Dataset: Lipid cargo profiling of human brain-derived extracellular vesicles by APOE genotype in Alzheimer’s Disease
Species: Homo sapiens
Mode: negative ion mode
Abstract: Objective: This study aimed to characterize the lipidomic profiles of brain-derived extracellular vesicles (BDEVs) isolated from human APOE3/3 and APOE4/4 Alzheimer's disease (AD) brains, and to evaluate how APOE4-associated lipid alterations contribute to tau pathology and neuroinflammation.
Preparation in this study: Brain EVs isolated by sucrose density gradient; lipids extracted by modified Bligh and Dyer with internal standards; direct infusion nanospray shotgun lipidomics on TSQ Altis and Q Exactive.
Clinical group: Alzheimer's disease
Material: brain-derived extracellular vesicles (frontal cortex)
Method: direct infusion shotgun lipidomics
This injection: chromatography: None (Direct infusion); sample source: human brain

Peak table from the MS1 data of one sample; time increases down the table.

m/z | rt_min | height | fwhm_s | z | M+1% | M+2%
787.588 | 3.58 | 4.7e4 | 8 | - | - | -
754.961 | 3.58 | 4.6e4 | 3 | - | - | -
692.425 | 3.58 | 4.3e4 | 4 | - | - | -
800.870 | 3.58 | 4.2e4 | 7 | - | - | -
775.570 | 3.58 | 4.2e4 | 3 | - | - | -
829.635 | 3.58 | 4.2e4 | 4 | - | - | -
862.638 | 3.58 | 4.1e4 | 7 | - | - | -
695.962 | 3.59 | 4.4e4 | 10 | - | - | -
704.497 | 3.60 | 4.1e4 | 5 | - | - | -
751.550 | 3.62 | 1.1e5 | 17 | - | - | -
640.349 | 3.63 | 9.4e4 | 15 | - | - | -
950.087 | 3.63 | 8.8e4 | 15 | - | - | -
813.552 | 3.63 | 7.2e4 | 16 | - | - | -
842.858 | 3.63 | 6.9e4 | 6 | - | - | -
791.943 | 3.63 | 6.7e4 | 18 | - | - | -
941.808 | 3.63 | 6.3e4 | 13 | - | - | -
845.569 | 3.63 | 6.2e4 | 6 | - | - | -
931.522 | 3.63 | 5.3e4 | 4 | - | - | -
606.891 | 3.63 | 5.3e4 | 4 | - | - | -
582.286 | 3.63 | 5.3e4 | 8 | - | - | -
858.662 | 3.63 | 4.9e4 | 8 | - | - | -
786.891 | 3.63 | 4.7e4 | 9 | - | - | -
563.337 | 3.63 | 4.6e4 | 9 | - | - | -
777.566 | 3.63 | 4.3e4 | 7 | - | - | -
852.888 | 3.63 | 3.6e4 | 4 | - | - | -
706.441 | 3.64 | 9.0e4 | 8 | - | - | -
820.952 | 3.64 | 9.0e4 | 14 | - | - | -
615.380 | 3.64 | 7.8e4 | 7 | - | - | -
927.940 | 3.64 | 7.0e4 | 12 | - | - | -
951.982 | 3.64 | 6.9e4 | 25 | - | - | -
818.534 | 3.64 | 6.8e4 | 7 | - | - | -
792.555 | 3.64 | 6.4e4 | 9 | - | - | -
708.941 | 3.64 | 6.0e4 | 17 | - | - | -
667.303 | 3.64 | 5.9e4 | 6 | - | - | -
558.285 | 3.64 | 5.6e4 | 10 | - | - | -
876.433 | 3.64 | 5.5e4 | 14 | - | - | -
898.511 | 3.64 | 4.6e4 | 5 | - | - | -
586.440 | 3.64 | 4.5e4 | 4 | - | - | -
731.526 | 3.65 | 1.2e5 | 31 | 1 | 48 | -
602.531 | 3.65 | 1.2e5 | 13 | - | - | -
